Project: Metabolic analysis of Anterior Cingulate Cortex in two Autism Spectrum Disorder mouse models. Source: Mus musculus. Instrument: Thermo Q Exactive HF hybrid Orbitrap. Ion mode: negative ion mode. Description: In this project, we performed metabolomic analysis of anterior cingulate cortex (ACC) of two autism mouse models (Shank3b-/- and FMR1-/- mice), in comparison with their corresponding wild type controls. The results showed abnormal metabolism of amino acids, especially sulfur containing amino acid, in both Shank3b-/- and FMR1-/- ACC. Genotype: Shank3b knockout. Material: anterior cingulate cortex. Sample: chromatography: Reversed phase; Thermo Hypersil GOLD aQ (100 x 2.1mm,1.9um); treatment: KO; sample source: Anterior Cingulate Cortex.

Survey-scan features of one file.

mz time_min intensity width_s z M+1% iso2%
459.1382 14.28 2.9e5 20 - - -
229.0261 14.28 1.4e5 21 - - -
532.2325 14.28 1.4e5 12 - - -
347.2602 14.28 1.3e5 7 - - -
188.0405 14.28 1.3e5 6 - - -
477.2175 14.28 1.2e5 7 - - -
309.2056 14.29 1.2e6 5 - - -
299.2600 14.29 8.2e5 5 - - -
333.2270 14.29 8.1e5 4 - - -
840.5786 14.29 6.2e5 23 - - -
327.1277 14.29 5.2e5 5 - - -
595.2904 14.29 4.6e5 5 - - -
403.1644 14.29 4.4e5 4 - - -
563.4182 14.29 4.4e5 4 - - -
354.2448 14.29 4.2e5 4 - - -
321.2438 14.29 3.9e5 7 - - -
384.2551 14.29 3.8e5 4 - - -
404.1627 14.29 3.6e5 5 - - -
445.2408 14.29 3.3e5 32 1 36 -
627.3813 14.29 3.1e5 8 - - -
281.2279 14.29 2.7e5 4 - - -
313.2181 14.29 2.5e5 4 - - -
332.2306 14.29 2.3e5 5 - - -
302.2924 14.29 2.1e5 7 - - -
397.2368 14.29 1.9e5 11 - - -
623.4189 14.31 6.7e5 4 - - -
319.2286 14.31 6.3e5 17 - - -
401.1438 14.31 5.0e5 5 1 36 -
115.9441 14.31 3.6e5 22 - - -
407.2430 14.31 2.6e5 4 - - -
379.1931 14.31 2.5e5 5 - - -
257.2281 14.31 2.3e5 6 - - -
441.1808 14.31 2.3e5 25 - - -
228.9466 14.31 1.2e5 6 - - -
382.3508 14.31 1.1e5 5 - - -
819.5976 14.32 5.0e5 28 - - -
520.2694 14.32 3.0e5 5 - - -
455.2112 14.32 1.7e5 19 - - -
737.2623 14.32 1.2e5 6 - - -
534.1335 14.32 1.1e5 9 - - -
507.2743 14.34 1.1e6 5 1 26 -
450.2638 14.34 9.3e5 6 1 20 -
599.4187 14.34 6.8e5 6 1 40 -
377.1437 14.34 2.3e5 5 - - -
359.2212 14.34 2.3e5 5 - - -
383.2925 14.35 6.0e5 5 - - -
449.3288 14.35 4.9e5 5 - - -
200.9899 14.35 2.5e5 17 - - -
320.2320 14.35 1.4e5 8 - - -
374.2400 14.35 1.3e5 7 - - -
818.5945 14.37 1.0e6 34 - - -
289.2189 14.37 5.9e5 9 - - -
477.2476 14.37 2.7e5 6 - - -
403.1963 14.37 2.5e5 39 - - -
412.2867 14.37 2.2e5 4 - - -
324.1928 14.37 2.2e5 34 - - -
519.1571 14.37 1.5e5 10 - - -
578.3285 14.39 7.4e5 5 1 43 -
381.2433 14.39 4.9e5 47 - - -
409.2457 14.39 4.6e5 31 - - -
381.3543 14.39 4.5e5 4 - - -
452.2796 14.39 3.4e5 4 - - -
481.1739 14.39 2.0e5 10 - - -
835.5344 14.39 1.6e5 19 - - -
846.6209 14.39 1.5e5 17 - - -
500.1527 14.39 1.5e5 8 - - -
498.2213 14.39 1.2e5 7 - - -
321.3011 14.39 1.2e5 4 - - -
162.9404 14.39 1.1e5 6 - - -
423.2614 14.39 1.1e5 4 - - -
388.2867 14.40 1.3e6 4 1 26 -
435.1341 14.40 5.5e5 20 1 37 -
844.6101 14.40 4.9e5 28 - - -
108.9967 14.40 4.7e5 33 - - -
344.1426 14.40 4.3e5 32 - - -
478.2949 14.40 3.8e5 5 - - -
473.1533 14.40 3.3e5 15 1 39 -
687.4048 14.40 2.5e5 17 - - -
792.5779 14.40 2.3e5 27 1 47 -
245.1946 14.40 2.0e5 8 - - -
433.2380 14.40 1.9e5 9 - - -
549.1458 14.40 1.8e5 35 - - -
566.2290 14.40 1.6e5 29 - - -
432.1569 14.40 1.5e5 21 - - -
620.4482 14.40 1.3e5 4 - - -
841.5823 14.42 3.4e5 20 - - -
397.1699 14.42 2.8e5 5 - - -
415.1824 14.42 2.8e5 31 - - -
430.1589 14.42 2.4e5 20 - - -
505.1382 14.42 2.4e5 22 - - -
204.0909 14.42 2.1e5 51 - - -
207.0316 14.42 1.7e5 12 - - -
487.1685 14.42 1.7e5 21 - - -
790.5624 14.42 1.7e5 29 - - -
388.1495 14.42 1.6e5 27 - - -
215.0054 14.42 1.4e5 5 - - -
786.5317 14.42 1.3e5 7 - - -
353.1432 14.43 1.1e6 5 - - -
465.1257 14.43 9.2e5 25 1 48 27
606.2828 14.43 8.2e5 4 1 48 -
